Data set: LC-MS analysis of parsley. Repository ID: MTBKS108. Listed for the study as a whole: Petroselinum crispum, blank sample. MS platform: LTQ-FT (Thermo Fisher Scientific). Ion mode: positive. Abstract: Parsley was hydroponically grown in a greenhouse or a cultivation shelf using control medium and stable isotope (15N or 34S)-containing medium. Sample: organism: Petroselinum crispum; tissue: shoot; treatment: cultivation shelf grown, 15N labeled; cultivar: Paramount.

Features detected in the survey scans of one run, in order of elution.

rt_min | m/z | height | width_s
97.94 | 864.5262 | 1.2e5 | 19
97.94 | 885.4557 | 6.0e4 | 19
97.94 | 847.5002 | 3.5e4 | 21
98.01 | 732.5473 | 3.5e4 | 23
98.04 | 753.4765 | 4.9e4 | 23
98.04 | 614.3397 | 4.8e4 | 23
98.04 | 552.9071 | 4.3e4 | 25
98.15 | 552.9148 | 3.9e4 | 22
98.18 | 940.5790 | 3.7e4 | 22
98.25 | 691.1258 | 3.7e4 | 10
98.28 | 409.2737 | 7.9e4 | 26
98.31 | 614.3490 | 4.5e4 | 20
98.38 | 709.4503 | 5.8e4 | 26
98.38 | 688.5208 | 4.3e4 | 20
98.44 | 601.4207 | 4.6e4 | 18
98.44 | 489.2273 | 4.2e4 | 18
98.55 | 614.3198 | 4.0e4 | 18
98.55 | 327.2714 | 3.5e4 | 31
98.55 | 552.8885 | 3.5e4 | 18
98.58 | 691.1080 | 3.7e4 | 18
98.61 | 282.2791 | 3.6e4 | 24
98.68 | 614.3300 | 4.3e4 | 20
98.68 | 552.8972 | 3.8e4 | 10
98.78 | 665.4243 | 8.0e4 | 25
98.78 | 644.4950 | 3.6e4 | 23
98.87 | 721.3930 | 5.1e4 | 43
98.90 | 691.1444 | 4.2e4 | 20
98.93 | 614.3507 | 5.6e4 | 9
98.96 | 614.3619 | 4.6e4 | 7
98.96 | 691.1593 | 3.9e4 | 11
98.96 | 656.3797 | 3.7e4 | 66
99.03 | 943.5192 | 1.2e5 | 29
99.06 | 616.4142 | 7.2e4 | 29
99.06 | 599.3929 | 4.8e4 | 58
99.06 | 552.8910 | 4.3e4 | 9
99.09 | 618.4236 | 9.1e4 | 49
99.09 | 639.4026 | 7.2e4 | 60
99.11 | 701.4674 | 5.5e4 | 44
99.11 | 552.9179 | 4.7e4 | 37
99.11 | 691.1349 | 4.5e4 | 20
99.15 | 552.9105 | 5.2e4 | 36
99.17 | 820.5581 | 1.0e5 | 27
99.17 | 552.9003 | 4.5e4 | 7
99.17 | 691.1170 | 4.4e4 | 20
99.20 | 621.3980 | 6.7e4 | 25
99.20 | 633.4155 | 6.2e4 | 36
99.30 | 691.1407 | 4.2e4 | 23
99.32 | 655.3763 | 9.1e4 | 60
99.32 | 796.5226 | 4.9e4 | 36
99.38 | 691.1203 | 4.5e4 | 14
99.41 | 614.3347 | 5.2e4 | 20
99.47 | 282.2792 | 4.5e4 | 20
99.47 | 691.1290 | 4.0e4 | 20
99.50 | 582.4028 | 1.1e5 | 56
99.53 | 577.3719 | 6.1e4 | 23
99.59 | 614.3225 | 4.9e4 | 11
99.59 | 552.8911 | 4.3e4 | 7
99.59 | 691.1092 | 4.0e4 | 13
99.71 | 815.4354 | 8.4e4 | 21
99.71 | 691.1408 | 4.0e4 | 13
99.87 | 666.6039 | 7.9e4 | 108
99.87 | 614.3385 | 4.7e4 | 9
99.87 | 691.1253 | 4.3e4 | 11
99.87 | 552.9064 | 4.2e4 | 9
99.87 | 533.3453 | 4.0e4 | 25
99.97 | 691.1352 | 5.7e4 | 37
99.97 | 614.3485 | 4.2e4 | 6
99.97 | 552.9150 | 3.9e4 | 24
100.12 | 614.3428 | 5.5e4 | 7
100.12 | 282.2791 | 5.3e4 | 20
100.12 | 691.1282 | 4.6e4 | 12
100.12 | 552.9104 | 4.1e4 | 9
100.15 | 970.6116 | 7.3e4 | 23
100.18 | 614.3596 | 6.9e4 | 16
100.21 | 502.6538 | 4.3e4 | 12
100.24 | 614.3482 | 7.3e4 | 9
100.24 | 552.9148 | 6.3e4 | 11
100.24 | 691.1425 | 6.1e4 | 12
100.24 | 789.8688 | 3.6e4 | 31
100.26 | 717.5248 | 4.7e4 | 108
100.29 | 502.6473 | 3.5e4 | 20
100.33 | 720.5054 | 8.4e4 | 18
100.36 | 516.9730 | 5.0e4 | 304
100.39 | 614.3386 | 6.9e4 | 17
100.39 | 789.8583 | 3.6e4 | 8
100.39 | 673.4318 | 3.6e4 | 17
100.39 | 726.4536 | 3.6e4 | 19
100.42 | 731.4349 | 6.5e4 | 19
100.42 | 888.5484 | 6.4e4 | 10
100.42 | 601.4263 | 6.3e4 | 12
100.42 | 691.4418 | 4.3e4 | 19
100.42 | 502.6564 | 3.7e4 | 31
100.45 | 552.9261 | 7.0e4 | 23
100.45 | 502.6627 | 4.5e4 | 29
100.45 | 789.8807 | 4.0e4 | 37
100.45 | 529.3893 | 3.6e4 | 19
100.48 | 614.3713 | 7.9e4 | 12
100.48 | 691.1640 | 6.9e4 | 10
100.48 | 799.4616 | 5.8e4 | 13
100.52 | 614.3536 | 7.1e4 | 40
100.52 | 839.4720 | 5.0e4 | 15
100.55 | 818.5421 | 1.2e5 | 17
100.55 | 552.9331 | 4.9e4 | 23
100.58 | 663.4367 | 1.1e5 | 37
100.58 | 552.9480 | 4.6e4 | 21
100.58 | 502.6806 | 3.4e4 | 19
100.65 | 742.4896 | 5.4e4 | 13
100.65 | 811.5185 | 3.9e4 | 19
100.68 | 651.1560 | 5.4e4 | 97
100.71 | 738.4793 | 7.8e4 | 18
100.71 | 691.1500 | 5.8e4 | 21
100.71 | 581.4206 | 3.7e4 | 23
100.71 | 635.4140 | 3.5e4 | 24
100.74 | 552.9198 | 6.1e4 | 37
100.77 | 614.3768 | 6.7e4 | 29
100.77 | 691.1717 | 5.3e4 | 17
100.77 | 502.6724 | 4.7e4 | 23
100.80 | 407.2793 | 7.8e4 | 14
100.88 | 718.4894 | 4.5e4 | 13
100.88 | 643.2699 | 4.3e4 | 14
100.90 | 614.3327 | 6.7e4 | 9
100.90 | 591.3873 | 6.1e4 | 20
100.90 | 552.9013 | 5.9e4 | 9
100.90 | 502.6393 | 3.6e4 | 15
100.93 | 570.4581 | 4.0e4 | 18
100.93 | 796.5218 | 4.0e4 | 14
100.93 | 789.8514 | 3.6e4 | 11
100.96 | 691.1265 | 6.0e4 | 18
100.96 | 635.4313 | 4.2e4 | 11
100.96 | 633.4155 | 3.7e4 | 16
100.98 | 913.7122 | 5.2e4 | 11
100.98 | 502.6454 | 4.4e4 | 10
100.98 | 618.4102 | 4.2e4 | 17
101.01 | 614.3133 | 6.8e4 | 8
101.01 | 552.8837 | 6.3e4 | 12
101.01 | 691.0999 | 5.9e4 | 11
101.01 | 968.5963 | 4.5e4 | 19
101.01 | 789.8294 | 3.8e4 | 11
101.04 | 659.2646 | 4.1e4 | 12
101.10 | 526.4317 | 3.9e4 | 21
101.16 | 702.2141 | 9.6e4 | 35
101.19 | 600.4185 | 1.2e5 | 17
101.19 | 592.5488 | 6.1e4 | 15
101.19 | 691.1168 | 4.4e4 | 15
101.22 | 482.4054 | 3.6e4 | 19
101.25 | 510.4367 | 3.6e4 | 22
101.28 | 815.4355 | 7.5e4 | 11
101.28 | 799.4617 | 4.4e4 | 11
101.35 | 801.4560 | 1.3e5 | 11
101.35 | 627.2386 | 6.2e4 | 15
101.35 | 785.4813 | 4.0e4 | 15
101.35 | 789.8590 | 3.9e4 | 32
101.35 | 450.3216 | 3.5e4 | 13
101.38 | 614.3402 | 8.1e4 | 32
101.38 | 375.2684 | 7.9e4 | 12
101.38 | 552.9067 | 7.7e4 | 30
101.38 | 691.1314 | 6.9e4 | 28
101.38 | 1382.2100 | 3.7e4 | 48
101.41 | 705.5641 | 7.1e4 | 11
101.41 | 913.7124 | 5.0e4 | 16
101.41 | 618.4100 | 4.8e4 | 19
101.41 | 600.4115 | 4.7e4 | 19
101.46 | 643.5881 | 9.2e4 | 19
101.46 | 1286.1702 | 6.9e4 | 20
101.46 | 562.0729 | 4.5e4 | 243
101.49 | 552.9217 | 6.4e4 | 13
101.49 | 502.6587 | 3.8e4 | 20
101.52 | 614.3575 | 6.7e4 | 13
101.52 | 691.1450 | 5.4e4 | 10
101.52 | 639.5568 | 5.0e4 | 188
101.54 | 796.5222 | 5.0e4 | 26
101.54 | 502.6514 | 4.2e4 | 40
101.57 | 552.9131 | 6.1e4 | 17
101.57 | 614.3490 | 6.0e4 | 15
101.60 | 336.3261 | 1.1e5 | 17
101.63 | 583.4152 | 8.0e4 | 19
101.65 | 547.3611 | 5.4e4 | 19
101.68 | 393.2789 | 6.9e4 | 12
101.71 | 824.5531 | 5.1e4 | 22
101.71 | 778.5107 | 4.1e4 | 11
101.74 | 614.3269 | 6.1e4 | 23
101.74 | 1088.6386 | 5.0e4 | 19
101.77 | 552.8954 | 5.3e4 | 23
101.81 | 911.4939 | 4.7e4 | 12
101.84 | 503.3348 | 4.6e4 | 19
101.84 | 510.4370 | 3.6e4 | 10
101.84 | 762.3490 | 3.5e4 | 10
101.87 | 794.5058 | 3.6e4 | 12
101.91 | 765.4348 | 8.5e4 | 24
101.91 | 727.4786 | 7.5e4 | 12
101.97 | 691.1087 | 4.8e4 | 8
102.00 | 801.4564 | 7.5e4 | 18
102.00 | 552.8796 | 5.3e4 | 10
102.00 | 746.4939 | 4.0e4 | 14
102.00 | 502.6191 | 3.4e4 | 6
102.04 | 691.1246 | 5.9e4 | 30
102.04 | 762.4881 | 4.6e4 | 20
102.07 | 799.4411 | 1.0e5 | 20
102.07 | 614.3284 | 7.3e4 | 16
102.07 | 502.6396 | 4.5e4 | 14
102.07 | 581.4205 | 4.1e4 | 16
102.07 | 789.8477 | 3.8e4 | 24
102.11 | 820.5580 | 9.8e4 | 16
102.11 | 783.4666 | 5.5e4 | 20
102.11 | 806.5424 | 3.7e4 | 20
102.17 | 761.4845 | 8.7e4 | 20
102.17 | 614.3143 | 6.2e4 | 22
102.17 | 599.4311 | 5.9e4 | 20
102.17 | 552.8871 | 5.4e4 | 28
102.17 | 691.1024 | 5.3e4 | 12
102.27 | 614.3466 | 5.9e4 | 10
102.27 | 691.1382 | 5.1e4 | 8
102.27 | 552.9129 | 5.0e4 | 14
102.31 | 887.4722 | 1.2e5 | 24
102.31 | 849.5161 | 7.1e4 | 33
102.31 | 894.5736 | 3.7e4 | 12
102.34 | 553.2954 | 6.2e4 | 12
102.34 | 871.4980 | 4.8e4 | 34
102.37 | 691.1166 | 6.1e4 | 49
102.37 | 601.4280 | 5.2e4 | 27
102.37 | 822.5375 | 4.8e4 | 20
102.40 | 716.4376 | 4.1e4 | 113
102.44 | 552.8929 | 6.2e4 | 13
102.44 | 502.6324 | 4.2e4 | 26
102.46 | 401.2840 | 1.1e5 | 13
102.46 | 728.4952 | 9.5e4 | 23
102.46 | 418.2867 | 4.8e4 | 14
102.49 | 610.2468 | 1.1e5 | 14
102.49 | 1221.4820 | 4.4e4 | 10
102.52 | 691.1306 | 5.8e4 | 7
102.52 | 611.2253 | 4.9e4 | 12
102.52 | 552.9158 | 4.4e4 | 12
102.55 | 614.3523 | 5.8e4 | 8
102.58 | 970.6121 | 5.4e4 | 17
102.61 | 799.4407 | 6.6e4 | 12
102.61 | 761.4846 | 5.6e4 | 10
102.61 | 597.2644 | 5.5e4 | 10
102.61 | 552.8786 | 5.4e4 | 12
102.61 | 783.4668 | 4.2e4 | 12
102.63 | 459.3835 | 7.1e4 | 12
102.66 | 352.3212 | 1.3e5 | 18
102.66 | 614.3208 | 6.7e4 | 19
102.66 | 552.8903 | 6.0e4 | 21
102.66 | 691.1101 | 5.6e4 | 14
102.72 | 614.3381 | 6.2e4 | 5
102.72 | 602.4341 | 4.8e4 | 9
102.72 | 664.6063 | 3.6e4 | 18
102.78 | 513.2979 | 1.2e5 | 11
102.78 | 473.3052 | 8.6e4 | 9
102.78 | 529.2719 | 7.9e4 | 11
102.78 | 614.3285 | 6.1e4 | 22
102.78 | 691.1159 | 4.8e4 | 14
102.78 | 522.3581 | 3.5e4 | 12
102.81 | 614.3103 | 5.9e4 | 11
102.81 | 552.8815 | 4.7e4 | 7
102.81 | 691.0967 | 4.7e4 | 11
102.84 | 555.3109 | 9.0e4 | 12
102.87 | 614.3476 | 6.0e4 | 13
102.90 | 920.5538 | 1.2e5 | 18
102.90 | 566.2568 | 8.9e4 | 13
102.90 | 691.1294 | 5.8e4 | 21
102.92 | 552.9128 | 4.5e4 | 17
102.95 | 485.2690 | 5.2e4 | 10
102.98 | 536.3951 | 3.9e4 | 13
103.01 | 941.4833 | 6.0e4 | 21
103.01 | 552.9215 | 4.9e4 | 12
103.03 | 614.3716 | 6.1e4 | 8
103.03 | 691.1660 | 5.3e4 | 10
103.03 | 552.9397 | 5.0e4 | 11
103.06 | 614.3393 | 6.2e4 | 13
103.12 | 602.4346 | 4.5e4 | 11
103.14 | 691.1499 | 5.4e4 | 12
103.17 | 1382.2493 | 3.7e4 | 15
103.26 | 552.8989 | 6.3e4 | 8
103.26 | 691.1172 | 6.2e4 | 8
103.26 | 502.6365 | 4.2e4 | 7
103.28 | 552.9040 | 8.2e4 | 27
103.28 | 789.8616 | 4.7e4 | 8
103.30 | 1255.8202 | 9.1e4 | 12
103.33 | 502.6597 | 5.5e4 | 21
103.33 | 1271.7926 | 4.9e4 | 12
103.33 | 617.3853 | 3.5e4 | 19
103.35 | 633.4164 | 8.7e4 | 52
103.35 | 767.4517 | 6.4e4 | 16
103.35 | 662.4788 | 3.6e4 | 16
103.37 | 614.3620 | 6.9e4 | 8
103.37 | 691.1578 | 5.2e4 | 11
103.44 | 629.2550 | 7.1e4 | 11
103.44 | 566.4070 | 4.3e4 | 6
103.46 | 614.3407 | 8.8e4 | 16
103.46 | 781.5306 | 4.3e4 | 11
103.49 | 789.8630 | 4.7e4 | 10
103.51 | 645.4162 | 8.5e4 | 46
103.51 | 552.9258 | 8.4e4 | 8
103.51 | 691.1484 | 8.0e4 | 8
103.51 | 502.6616 | 5.9e4 | 7
103.51 | 394.9480 | 4.0e4 | 19
103.51 | 119.8846 | 3.8e4 | 7
103.53 | 691.1366 | 8.2e4 | 20
103.53 | 502.6478 | 4.9e4 | 14
103.53 | 1382.2193 | 4.7e4 | 11
103.55 | 614.3314 | 1.2e5 | 22
103.55 | 502.6398 | 5.7e4 | 15
103.55 | 436.2930 | 4.8e4 | 5
103.58 | 691.1176 | 8.3e4 | 5
103.58 | 508.3509 | 8.0e4 | 15
103.58 | 581.4000 | 6.5e4 | 23
103.58 | 650.4143 | 5.8e4 | 29
103.58 | 481.7787 | 4.3e4 | 70
103.58 | 839.1662 | 3.5e4 | 71
103.58 | 632.4017 | 3.5e4 | 27
103.60 | 614.3501 | 1.0e5 | 5
103.60 | 552.9175 | 8.8e4 | 16
103.60 | 600.3784 | 7.8e4 | 26
103.60 | 599.4330 | 5.0e4 | 11
103.60 | 481.1347 | 3.8e4 | 96
103.60 | 394.9394 | 3.5e4 | 22
103.60 | 634.4193 | 3.5e4 | 32
103.62 | 691.1235 | 1.0e5 | 41
103.62 | 1122.3607 | 6.0e4 | 40
103.62 | 603.4327 | 3.9e4 | 16
103.67 | 614.3782 | 8.5e4 | 11
103.67 | 552.9410 | 7.3e4 | 11
103.67 | 613.2598 | 6.9e4 | 12
103.67 | 691.1705 | 6.6e4 | 7
103.67 | 632.4095 | 4.4e4 | 38
103.69 | 614.3606 | 1.0e5 | 10
103.69 | 552.9252 | 9.0e4 | 7
103.69 | 691.1535 | 8.7e4 | 10
103.69 | 425.3325 | 3.5e4 | 10
103.72 | 780.5276 | 7.9e4 | 29
103.72 | 502.6578 | 4.2e4 | 12
103.74 | 801.4567 | 4.0e4 | 25
103.74 | 600.3809 | 3.7e4 | 7
103.76 | 483.0719 | 3.6e4 | 105
103.78 | 649.4111 | 1.2e5 | 40
103.78 | 552.9110 | 1.1e5 | 27
103.78 | 394.9394 | 5.0e4 | 22
103.78 | 634.4195 | 3.6e4 | 19
103.81 | 614.3156 | 9.5e4 | 5
103.81 | 631.4006 | 8.3e4 | 41
103.81 | 552.8872 | 7.9e4 | 5
103.81 | 119.8846 | 4.6e4 | 18
103.81 | 1218.8749 | 3.9e4 | 19
103.81 | 1343.8834 | 3.9e4 | 46
103.81 | 518.4639 | 3.8e4 | 100
103.81 | 1348.9163 | 3.5e4 | 48
103.81 | 518.8376 | 3.5e4 | 69
103.83 | 661.4111 | 1.2e5 | 36
103.83 | 962.2455 | 1.0e5 | 68
103.83 | 964.8248 | 1.0e5 | 69
103.83 | 552.8966 | 1.0e5 | 11
103.83 | 517.7182 | 9.7e4 | 100
103.83 | 562.9519 | 9.6e4 | 96
103.83 | 843.0969 | 7.8e4 | 92
103.83 | 967.4176 | 7.7e4 | 65
103.83 | 959.6800 | 7.5e4 | 95
103.83 | 614.7396 | 7.2e4 | 103
103.83 | 673.2219 | 7.1e4 | 98
103.83 | 560.3229 | 6.5e4 | 92
103.83 | 502.6332 | 6.4e4 | 8
103.83 | 747.0901 | 6.4e4 | 68
103.83 | 675.7497 | 6.3e4 | 90
103.83 | 789.8412 | 5.7e4 | 8
103.83 | 563.8340 | 5.3e4 | 129
103.83 | 436.2932 | 4.8e4 | 24
103.83 | 847.0648 | 4.3e4 | 65
103.83 | 560.7595 | 3.9e4 | 65
103.83 | 846.0694 | 3.9e4 | 70
103.83 | 615.3864 | 3.7e4 | 40
103.83 | 674.4835 | 3.5e4 | 71
103.83 | 480.4925 | 3.5e4 | 66
103.83 | 966.1194 | 3.4e4 | 69
103.85 | 519.2118 | 6.3e4 | 105
103.85 | 584.4118 | 4.8e4 | 10
103.85 | 460.7648 | 3.6e4 | 14
103.85 | 368.6101 | 3.6e4 | 22
103.85 | 615.7912 | 3.5e4 | 70
103.85 | 482.1014 | 3.4e4 | 90
103.87 | 691.1352 | 1.0e5 | 19
103.87 | 552.9179 | 8.3e4 | 9
103.87 | 789.8660 | 6.4e4 | 15
103.87 | 502.6537 | 5.9e4 | 7
103.87 | 597.3950 | 5.0e4 | 19
103.87 | 1165.8254 | 4.9e4 | 18
103.87 | 1125.8708 | 4.5e4 | 39
103.87 | 1105.7927 | 4.2e4 | 8
103.87 | 598.4051 | 3.6e4 | 14
103.87 | 425.3239 | 3.5e4 | 5
103.87 | 368.6156 | 3.5e4 | 52
103.92 | 552.9283 | 7.3e4 | 7
103.92 | 502.6631 | 4.9e4 | 16
103.92 | 394.9484 | 3.9e4 | 21
103.94 | 1166.8294 | 4.6e4 | 15
103.94 | 662.4149 | 4.2e4 | 14
103.96 | 561.1963 | 7.4e4 | 131
103.96 | 502.6485 | 7.3e4 | 44
103.96 | 677.0205 | 5.4e4 | 73
103.96 | 520.7140 | 4.7e4 | 90
103.96 | 650.4146 | 4.7e4 | 16
